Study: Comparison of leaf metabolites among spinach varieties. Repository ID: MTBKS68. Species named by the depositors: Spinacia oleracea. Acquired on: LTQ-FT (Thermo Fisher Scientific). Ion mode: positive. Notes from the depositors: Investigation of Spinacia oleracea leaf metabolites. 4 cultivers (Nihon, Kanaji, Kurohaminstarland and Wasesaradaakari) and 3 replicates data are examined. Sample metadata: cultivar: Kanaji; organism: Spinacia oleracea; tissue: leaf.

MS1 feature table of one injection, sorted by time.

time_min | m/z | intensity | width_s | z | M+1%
28.38 | 469.353 | 2.4e4 | 24 | - | -
28.38 | 249.206 | 1.6e4 | 35 | - | -
28.50 | 224.185 | 2.4e4 | 9 | - | -
28.53 | 380.026 | 9.2e3 | 64 | - | -
28.53 | 188.018 | 9.0e3 | 11 | - | -
28.53 | 235.165 | 5.5e3 | 31 | - | -
28.57 | 266.232 | 4.6e4 | 34 | - | -
28.57 | 189.017 | 5.5e3 | 16 | - | -
28.61 | 236.184 | 4.0e4 | 14 | - | -
28.61 | 379.038 | 3.0e4 | 16 | - | -
28.61 | 376.029 | 2.0e4 | 372 | - | -
28.61 | 224.185 | 1.7e4 | 16 | - | -
28.64 | 1145.535 | 3.5e4 | 12 | 1 | 56
28.68 | 781.436 | 3.5e4 | 12 | - | -
28.68 | 943.489 | 3.1e4 | 8 | - | -
28.68 | 649.393 | 2.8e4 | 10 | - | -
28.74 | 188.020 | 7.8e3 | 20 | - | -
28.81 | 236.184 | 2.9e4 | 36 | - | -
28.81 | 811.882 | 5.7e3 | 21 | - | -
28.87 | 317.065 | 4.7e4 | 7 | 1 | 27
28.87 | 1014.496 | 1.6e4 | 9 | - | -
28.91 | 627.763 | 2.2e4 | 11 | - | -
28.91 | 359.076 | 1.1e4 | 55 | - | -
28.99 | 379.038 | 2.9e4 | 28 | - | -
28.99 | 524.706 | 1.1e4 | 17 | - | -
29.05 | 377.041 | 3.2e4 | 9 | - | -
29.09 | 235.165 | 5.0e3 | 17 | - | -
29.17 | 939.457 | 3.2e4 | 9 | - | -
29.17 | 347.075 | 2.7e4 | 15 | - | -
29.17 | 304.641 | 7.4e3 | 51 | - | -
29.17 | 811.442 | 5.8e3 | 13 | - | -
29.20 | 142.097 | 2.3e4 | 26 | - | -
29.20 | 1139.648 | 6.1e3 | 26 | - | -
29.23 | 188.019 | 1.1e4 | 44 | - | -
29.23 | 239.211 | 5.6e3 | 11 | - | -
29.27 | 663.373 | 2.7e4 | 8 | - | -
29.27 | 378.031 | 2.2e4 | 60 | - | -
29.36 | 142.097 | 2.4e4 | 15 | - | -
29.36 | 810.378 | 2.2e4 | 633 | - | -
29.36 | 525.714 | 1.8e4 | 16 | - | -
29.36 | 378.042 | 5.5e3 | 30 | - | -
29.42 | 988.421 | 5.3e3 | 11 | - | -
29.45 | 609.299 | 6.9e3 | 70 | - | -
29.45 | 379.030 | 3.4e3 | 28 | - | -
29.49 | 933.064 | 1.3e4 | 24 | - | -
29.52 | 377.041 | 4.5e4 | 30 | - | -
29.56 | 1495.726 | 1.1e4 | 36 | - | -
29.56 | 188.019 | 1.0e4 | 30 | - | -
29.59 | 649.394 | 3.0e4 | 7 | - | -
29.59 | 249.206 | 1.6e4 | 66 | - | -
29.64 | 236.184 | 3.6e4 | 49 | - | -
29.64 | 235.179 | 3.5e4 | 572 | - | -
29.64 | 932.779 | 3.0e4 | 48 | - | -
29.64 | 1088.241 | 1.8e4 | 43 | - | -
29.64 | 381.035 | 1.5e4 | 29 | - | -
29.64 | 224.185 | 1.3e4 | 18 | - | -
29.64 | 304.641 | 8.6e3 | 61 | - | -
29.67 | 266.232 | 3.2e4 | 17 | - | -
29.67 | 932.206 | 2.8e4 | 21 | - | -
29.67 | 597.347 | 2.3e4 | 11 | - | -
29.71 | 932.922 | 3.0e4 | 25 | - | -
29.71 | 142.097 | 2.6e4 | 14 | - | -
29.71 | 540.620 | 4.7e3 | 18 | - | -
29.75 | 932.493 | 3.8e4 | 47 | - | -
29.75 | 932.636 | 3.8e4 | 50 | - | -
29.75 | 1088.403 | 1.2e4 | 19 | - | -
29.78 | 142.097 | 2.7e4 | 18 | - | -
29.78 | 1087.740 | 2.6e4 | 43 | - | -
29.78 | 503.737 | 1.7e4 | 9 | - | -
29.78 | 1156.439 | 1.2e4 | 9 | - | -
29.78 | 235.165 | 8.6e3 | 36 | - | -
29.81 | 932.349 | 2.9e4 | 41 | - | -
29.81 | 765.441 | 2.7e4 | 12 | - | -
29.81 | 663.118 | 1.3e4 | 9 | - | -
29.81 | 551.351 | 7.0e3 | 39 | - | -
29.81 | 540.598 | 6.5e3 | 64 | - | -
29.81 | 610.264 | 5.6e3 | 21 | - | -
29.90 | 1279.584 | 3.1e4 | 7 | - | -
29.90 | 812.421 | 8.4e3 | 14 | - | -
29.90 | 376.045 | 5.0e3 | 74 | - | -
29.94 | 377.041 | 4.1e4 | 69 | - | -
29.94 | 1294.603 | 4.0e4 | 9 | - | -
29.98 | 266.232 | 2.9e4 | 23 | - | -
30.01 | 224.185 | 1.3e4 | 14 | - | -
30.05 | 236.184 | 3.0e4 | 14 | - | -
30.05 | 932.586 | 4.8e3 | 16 | - | -
30.10 | 1087.571 | 1.8e4 | 23 | 3 | 153
30.10 | 1088.073 | 1.7e4 | 43 | - | -
30.10 | 379.032 | 4.5e3 | 11 | - | -
30.13 | 541.280 | 2.3e4 | 13 | - | -
30.13 | 609.264 | 1.3e4 | 97 | - | -
30.17 | 539.623 | 9.9e3 | 19 | - | -
30.20 | 612.758 | 1.7e4 | 9 | - | -
30.20 | 470.356 | 1.3e4 | 75 | - | -
30.24 | 1162.562 | 3.8e4 | 9 | 1 | 60
30.24 | 266.232 | 2.8e4 | 20 | - | -
30.24 | 1087.404 | 1.1e4 | 25 | - | -
30.27 | 610.256 | 6.6e3 | 20 | - | -
30.32 | 439.356 | 2.8e4 | 7 | - | -
30.32 | 470.357 | 9.3e3 | 22 | - | -
30.32 | 988.475 | 5.0e3 | 9 | - | -
30.36 | 249.206 | 1.2e4 | 31 | - | -
30.36 | 810.934 | 7.9e3 | 74 | - | -
30.39 | 236.184 | 3.5e4 | 20 | - | -
30.39 | 381.035 | 1.5e4 | 140 | - | -
30.39 | 198.185 | 1.2e4 | 40 | - | -
30.39 | 1103.697 | 8.7e3 | 11 | - | -
30.39 | 810.786 | 6.7e3 | 37 | - | -
30.42 | 955.451 | 4.6e4 | 22 | 1 | 45
30.42 | 1039.403 | 1.1e4 | 13 | - | -
30.42 | 378.043 | 6.0e3 | 10 | - | -
30.46 | 517.716 | 3.4e4 | 24 | - | -
30.46 | 972.427 | 1.5e4 | 20 | - | -
30.49 | 142.097 | 2.5e4 | 47 | - | -
30.49 | 793.383 | 1.2e4 | 13 | - | -
30.49 | 143.118 | 9.8e3 | 22 | - | -
30.54 | 967.530 | 1.6e4 | 24 | - | -
30.54 | 793.365 | 1.3e4 | 20 | 1 | 46
30.54 | 188.019 | 1.2e4 | 40 | - | -
30.54 | 972.980 | 1.2e4 | 13 | - | -
30.54 | 380.023 | 7.3e3 | 112 | - | -
30.54 | 973.458 | 6.6e3 | 20 | - | -
30.54 | 439.345 | 6.5e3 | 22 | - | -
30.57 | 518.218 | 1.9e4 | 24 | - | -
30.57 | 955.952 | 9.3e3 | 18 | - | -
30.60 | 967.365 | 1.5e4 | 24 | - | -
30.60 | 347.076 | 7.2e3 | 28 | - | -
30.60 | 439.351 | 7.0e3 | 22 | - | -
30.60 | 439.365 | 5.0e3 | 20 | - | -
30.65 | 967.196 | 1.7e4 | 26 | - | -
30.65 | 692.821 | 1.5e4 | 33 | - | -
30.65 | 1495.731 | 1.4e4 | 100 | - | -
30.65 | 808.443 | 1.1e4 | 17 | - | -
30.72 | 236.184 | 2.8e4 | 29 | - | -
30.72 | 714.550 | 9.3e3 | 35 | - | -
30.75 | 969.325 | 1.5e4 | 20 | - | -
30.75 | 969.295 | 1.1e4 | 28 | - | -
30.75 | 394.318 | 1.0e4 | 30 | - | -
30.75 | 188.018 | 7.6e3 | 28 | - | -
30.79 | 807.622 | 3.8e4 | 33 | - | -
30.79 | 266.232 | 3.0e4 | 32 | - | -
30.79 | 969.496 | 1.1e4 | 23 | - | -
30.79 | 1211.427 | 1.1e4 | 28 | - | -
30.79 | 405.209 | 6.8e3 | 20 | - | -
30.82 | 382.029 | 1.1e4 | 17 | - | -
30.82 | 607.264 | 9.3e3 | 51 | - | -
30.82 | 378.042 | 6.1e3 | 19 | - | -
30.87 | 808.625 | 3.3e4 | 37 | - | -
30.87 | 970.147 | 1.9e4 | 25 | - | -
30.87 | 808.255 | 8.1e3 | 48 | - | -
30.90 | 968.944 | 1.9e4 | 22 | - | -
30.90 | 692.677 | 1.1e4 | 30 | - | -
30.90 | 661.286 | 9.3e3 | 11 | - | -
30.90 | 807.753 | 7.9e3 | 41 | 3 | 125
30.94 | 142.097 | 2.4e4 | 13 | - | -
30.94 | 808.792 | 1.6e4 | 32 | - | -
30.94 | 235.165 | 1.2e4 | 21 | - | -
30.94 | 539.619 | 9.6e3 | 50 | - | -
30.97 | 969.947 | 3.7e4 | 39 | - | -
30.97 | 236.184 | 2.9e4 | 10 | - | -
30.97 | 1013.368 | 2.6e4 | 50 | - | -
30.97 | 807.920 | 1.0e4 | 42 | - | -
30.97 | 609.299 | 9.5e3 | 24 | - | -
30.97 | 521.092 | 7.6e3 | 35 | - | -
30.97 | 610.261 | 5.9e3 | 15 | - | -
31.01 | 1012.766 | 2.5e4 | 35 | - | -
31.01 | 810.879 | 1.6e4 | 198 | - | -
31.01 | 249.206 | 1.5e4 | 10 | - | -
31.01 | 844.976 | 1.5e4 | 39 | - | -
31.01 | 224.185 | 1.4e4 | 28 | - | -
31.01 | 324.207 | 8.8e3 | 19 | - | -
31.04 | 1120.727 | 8.4e3 | 46 | - | -
31.04 | 969.522 | 7.7e3 | 12 | - | -
31.04 | 969.696 | 7.5e3 | 35 | - | -
31.08 | 142.097 | 2.4e4 | 24 | - | -
31.08 | 143.118 | 7.8e3 | 33 | - | -
31.08 | 236.180 | 4.9e3 | 20 | - | -
31.11 | 540.622 | 5.3e3 | 22 | - | -
31.15 | 1045.563 | 2.5e4 | 9 | - | -
31.15 | 1045.162 | 2.3e4 | 35 | - | -
31.15 | 1045.363 | 2.0e4 | 43 | - | -
31.15 | 1013.568 | 1.8e4 | 61 | - | -
31.15 | 1013.770 | 1.2e4 | 33 | - | -
31.19 | 1013.168 | 3.5e4 | 39 | - | -
31.19 | 1012.967 | 3.0e4 | 44 | - | -
31.19 | 844.140 | 3.0e4 | 57 | 3 | 174
31.19 | 379.038 | 2.9e4 | 65 | - | -
31.19 | 249.206 | 1.2e4 | 18 | - | -
31.19 | 207.159 | 7.6e3 | 19 | - | -
31.22 | 236.184 | 3.4e4 | 22 | - | -
31.22 | 541.281 | 2.3e4 | 74 | - | -
31.22 | 786.591 | 7.4e3 | 11 | - | -
31.22 | 1140.653 | 6.7e3 | 46 | - | -
31.26 | 266.232 | 3.5e4 | 28 | - | -
31.26 | 969.321 | 5.7e3 | 24 | - | -
31.30 | 377.041 | 4.1e4 | 11 | 1 | 10
31.30 | 1044.761 | 1.8e4 | 43 | - | -
31.30 | 235.182 | 1.2e4 | 11 | - | -
31.34 | 553.595 | 8.4e3 | 37 | - | -
31.37 | 266.232 | 3.0e4 | 22 | - | -
31.37 | 1044.962 | 2.3e4 | 48 | - | -
31.37 | 376.030 | 2.1e4 | 146 | - | -
31.37 | 843.973 | 1.4e4 | 42 | - | -
31.41 | 376.042 | 1.7e4 | 100 | - | -
31.41 | 235.165 | 9.9e3 | 31 | - | -
31.41 | 280.248 | 8.6e3 | 46 | - | -
31.41 | 380.023 | 6.5e3 | 31 | - | -
31.44 | 236.184 | 3.2e4 | 7 | - | -
31.44 | 811.883 | 4.3e3 | 11 | - | -
31.48 | 142.097 | 2.6e4 | 35 | - | -
31.48 | 377.034 | 5.5e3 | 54 | - | -
31.52 | 249.206 | 1.1e4 | 24 | - | -
31.56 | 713.170 | 2.2e4 | 9 | - | -
31.56 | 304.641 | 1.1e4 | 43 | - | -
31.56 | 394.315 | 7.8e3 | 15 | - | -
31.56 | 375.999 | 5.3e3 | 13 | - | -
31.59 | 808.292 | 1.2e4 | 26 | - | -
31.59 | 1012.910 | 4.5e3 | 22 | - | -
31.59 | 810.447 | 4.0e3 | 13 | - | -
31.63 | 553.260 | 1.0e4 | 26 | - | -
31.67 | 376.029 | 1.9e4 | 105 | - | -
31.67 | 540.955 | 3.6e3 | 17 | - | -
31.70 | 469.353 | 3.7e4 | 90 | - | -
31.70 | 235.165 | 1.3e4 | 17 | - | -
31.70 | 188.019 | 1.0e4 | 24 | - | -
31.70 | 551.350 | 9.2e3 | 21 | - | -
31.74 | 379.029 | 4.6e3 | 15 | - | -
31.77 | 359.752 | 1.1e4 | 36 | - | -
31.77 | 198.185 | 9.4e3 | 33 | - | -
31.77 | 189.017 | 4.6e3 | 28 | - | -
31.81 | 609.264 | 1.1e4 | 52 | - | -
31.84 | 609.261 | 1.5e4 | 97 | - | -
31.84 | 235.165 | 7.4e3 | 19 | - | -
31.88 | 142.097 | 1.8e4 | 11 | - | -
31.91 | 667.128 | 3.8e4 | 8 | - | -
31.95 | 266.232 | 2.8e4 | 17 | - | -
31.95 | 811.918 | 2.5e4 | 214 | - | -
31.98 | 539.619 | 1.0e4 | 19 | - | -
31.98 | 391.284 | 8.8e3 | 13 | - | -
32.02 | 269.814 | 9.7e3 | 25 | - | -
32.02 | 188.019 | 9.2e3 | 46 | - | -
32.02 | 610.262 | 5.0e3 | 19 | - | -
32.05 | 377.041 | 4.1e4 | 33 | - | -
32.05 | 380.042 | 3.7e3 | 23 | - | -
32.12 | 189.018 | 4.9e3 | 19 | - | -
32.16 | 812.415 | 8.8e3 | 40 | - | -
32.19 | 553.260 | 1.1e4 | 10 | - | -
32.23 | 469.353 | 2.8e4 | 10 | - | -
32.23 | 449.266 | 1.6e4 | 46 | - | -
32.26 | 376.045 | 5.1e3 | 31 | - | -
32.29 | 143.118 | 7.0e3 | 63 | - | -
32.32 | 379.038 | 3.0e4 | 26 | - | -
32.32 | 142.097 | 2.0e4 | 46 | - | -
32.32 | 810.447 | 5.7e3 | 31 | - | -
32.36 | 609.299 | 7.2e3 | 39 | - | -
32.39 | 469.353 | 3.9e4 | 53 | - | -
32.39 | 236.184 | 3.3e4 | 35 | - | -
32.39 | 235.165 | 1.2e4 | 31 | - | -
32.39 | 394.311 | 9.4e3 | 29 | - | -
32.39 | 466.292 | 5.4e3 | 15 | - | -
32.43 | 224.185 | 1.5e4 | 20 | - | -
32.43 | 215.164 | 1.4e4 | 6 | - | -
32.46 | 266.232 | 3.1e4 | 15 | - | -
32.53 | 993.956 | 1.2e4 | 28 | - | -
32.53 | 439.356 | 1.1e4 | 13 | - | -
32.57 | 379.038 | 3.1e4 | 65 | - | -
32.60 | 267.236 | 4.8e3 | 17 | - | -
32.64 | 377.041 | 4.2e4 | 13 | - | -
32.64 | 224.185 | 1.1e4 | 23 | - | -
32.68 | 1240.937 | 1.5e4 | 26 | 2 | 76
32.68 | 1495.730 | 1.1e4 | 20 | - | -
32.71 | 142.097 | 2.0e4 | 11 | - | -
32.71 | 1241.190 | 1.4e4 | 24 | - | -
32.71 | 235.182 | 1.4e4 | 13 | - | -
32.75 | 993.555 | 3.7e4 | 67 | - | -
32.75 | 553.260 | 1.0e4 | 26 | - | -
32.75 | 992.729 | 8.6e3 | 23 | - | -
32.79 | 992.902 | 7.7e3 | 75 | - | -
32.82 | 394.318 | 7.1e3 | 22 | - | -
32.82 | 785.556 | 6.3e3 | 28 | - | -
32.82 | 540.934 | 5.6e3 | 18 | - | -
32.82 | 377.033 | 5.1e3 | 36 | - | -
32.86 | 992.552 | 2.9e4 | 38 | - | -
32.89 | 993.101 | 8.7e3 | 40 | - | -
32.93 | 235.165 | 1.1e4 | 38 | - | -
32.93 | 1240.687 | 1.1e4 | 43 | - | -
32.93 | 224.185 | 8.6e3 | 14 | - | -
32.93 | 992.700 | 7.7e3 | 41 | - | -
32.93 | 188.020 | 5.9e3 | 17 | - | -
32.96 | 377.041 | 3.9e4 | 32 | - | -
32.96 | 681.144 | 3.4e4 | 8 | - | -
32.99 | 697.139 | 3.6e4 | 10 | 1 | 54
32.99 | 993.506 | 4.3e3 | 15 | - | -
33.03 | 810.432 | 9.1e3 | 31 | 2 | 103
33.03 | 380.023 | 6.3e3 | 86 | - | -
33.06 | 188.019 | 9.8e3 | 34 | - | -
33.06 | 1103.700 | 8.1e3 | 63 | - | -
33.06 | 143.118 | 7.2e3 | 11 | - | -
33.10 | 812.417 | 9.0e3 | 30 | - | -
33.14 | 189.018 | 7.9e3 | 17 | - | -
33.17 | 266.232 | 3.5e4 | 19 | - | -
33.24 | 541.281 | 2.3e4 | 69 | - | -
33.24 | 142.097 | 2.0e4 | 8 | - | -
33.31 | 651.133 | 2.7e4 | 10 | - | -
33.31 | 394.312 | 7.2e3 | 26 | - | -
33.31 | 540.933 | 4.4e3 | 16 | - | -
33.34 | 711.127 | 2.3e4 | 12 | 1 | 55
33.37 | 810.933 | 1.0e4 | 28 | - | -
33.40 | 249.206 | 1.3e4 | 183 | - | -
33.40 | 785.606 | 3.3e3 | 12 | - | -
33.40 | 381.027 | 3.0e3 | 18 | - | -
33.43 | 266.232 | 3.6e4 | 30 | - | -
33.43 | 415.197 | 9.6e3 | 26 | - | -
33.47 | 377.041 | 4.4e4 | 43 | - | -
33.47 | 236.184 | 3.4e4 | 42 | - | -
33.47 | 117.590 | 4.8e3 | 15 | - | -
33.50 | 188.020 | 9.8e3 | 22 | - | -
33.50 | 541.614 | 5.6e3 | 16 | - | -
33.54 | 715.553 | 8.5e3 | 81 | - | -
33.54 | 540.599 | 5.4e3 | 26 | - | -
33.57 | 379.038 | 2.6e4 | 14 | - | -
33.57 | 405.208 | 6.8e3 | 12 | - | -
33.57 | 189.018 | 6.6e3 | 16 | - | -
33.61 | 540.623 | 3.7e3 | 12 | - | -
33.68 | 304.641 | 8.5e3 | 50 | - | -
33.71 | 280.248 | 7.1e3 | 78 | - | -
33.71 | 469.347 | 7.0e3 | 13 | - | -
33.71 | 267.235 | 4.1e3 | 24 | - | -
33.74 | 810.949 | 4.4e3 | 14 | - | -
33.77 | 378.042 | 6.5e3 | 155 | - | -
33.83 | 224.185 | 1.0e4 | 51 | - | -
33.83 | 812.418 | 7.1e3 | 16 | - | -
33.86 | 266.232 | 3.7e4 | 28 | - | -
33.86 | 142.097 | 1.9e4 | 8 | - | -
33.86 | 843.453 | 1.1e4 | 22 | - | -
33.86 | 599.408 | 8.5e3 | 27 | - | -
33.86 | 609.299 | 6.5e3 | 46 | - | -
33.90 | 812.441 | 2.7e4 | 10 | - | -
33.90 | 470.356 | 2.0e4 | 191 | - | -
33.93 | 825.389 | 3.0e4 | 17 | 1 | 36
33.93 | 551.351 | 6.0e3 | 10 | - | -
33.93 | 405.208 | 4.9e3 | 23 | - | -
33.97 | 842.416 | 1.8e4 | 18 | 1 | 58
34.04 | 379.038 | 3.0e4 | 65 | - | -
34.04 | 781.436 | 2.4e4 | 8 | - | -
34.04 | 610.210 | 1.0e4 | 167 | - | -
34.11 | 380.023 | 7.3e3 | 66 | - | -
34.14 | 142.097 | 2.3e4 | 36 | - | -
34.14 | 1495.725 | 1.1e4 | 51 | - | -
34.14 | 391.283 | 1.1e4 | 17 | - | -
34.14 | 415.197 | 9.8e3 | 21 | - | -
34.14 | 810.432 | 9.6e3 | 17 | - | -
34.18 | 726.359 | 6.7e3 | 19 | - | -
34.21 | 1003.820 | 2.3e4 | 38 | - | -
34.21 | 377.032 | 4.0e3 | 27 | - | -
34.25 | 810.898 | 1.3e4 | 32 | - | -
34.25 | 236.185 | 5.1e3 | 15 | - | -
34.28 | 803.857 | 9.6e3 | 15 | - | -
34.32 | 1004.572 | 3.5e4 | 65 | - | -
34.32 | 235.165 | 1.2e4 | 15 | - | -
34.32 | 143.118 | 7.7e3 | 40 | - | -
34.36 | 469.353 | 4.2e4 | 88 | - | -
34.36 | 1004.321 | 4.0e4 | 49 | - | -
34.36 | 381.035 | 1.4e4 | 46 | - | -
34.36 | 382.029 | 9.5e3 | 84 | - | -
34.36 | 609.299 | 7.1e3 | 23 | - | -
34.36 | 540.599 | 6.1e3 | 27 | - | -
34.36 | 198.185 | 5.6e3 | 9 | - | -
34.39 | 711.154 | 3.2e4 | 15 | - | -
34.43 | 1004.070 | 3.7e4 | 55 | - | -
34.43 | 553.594 | 9.2e3 | 23 | - | -
34.43 | 188.019 | 8.5e3 | 13 | - | -
34.46 | 810.399 | 2.1e4 | 44 | - | -
34.46 | 1103.699 | 8.0e3 | 38 | - | -
34.46 | 810.447 | 6.3e3 | 38 | - | -
34.50 | 714.550 | 1.7e4 | 115 | - | -
34.60 | 541.280 | 2.7e4 | 55 | - | -
34.60 | 1004.822 | 2.3e4 | 34 | - | -
34.60 | 1005.073 | 1.7e4 | 27 | - | -
34.60 | 188.019 | 1.1e4 | 25 | - | -
34.60 | 1120.726 | 1.0e4 | 66 | - | -
34.60 | 304.641 | 8.6e3 | 126 | - | -
34.60 | 391.284 | 6.6e3 | 27 | - | -
34.60 | 785.619 | 4.4e3 | 9 | - | -
34.64 | 681.143 | 2.7e4 | 11 | - | -
34.64 | 1277.167 | 2.7e4 | 21 | - | -
34.64 | 553.259 | 9.7e3 | 15 | - | -
34.64 | 1118.650 | 6.1e3 | 11 | - | -
34.64 | 540.624 | 6.1e3 | 17 | - | -
34.67 | 142.097 | 2.2e4 | 15 | - | -
34.67 | 1276.917 | 2.2e4 | 19 | 2 | 115
34.74 | 377.041 | 3.8e4 | 11 | - | -
34.74 | 1276.664 | 1.2e4 | 21 | 1 | 108
34.74 | 803.658 | 1.2e4 | 32 | - | -
34.81 | 142.097 | 1.9e4 | 13 | - | -
34.81 | 843.453 | 1.1e4 | 42 | - | -
34.81 | 415.197 | 8.9e3 | 15 | - | -
34.81 | 613.210 | 5.9e3 | 15 | - | -
34.81 | 540.602 | 5.3e3 | 10 | 3 | 96
34.85 | 377.041 | 3.8e4 | 21 | - | -
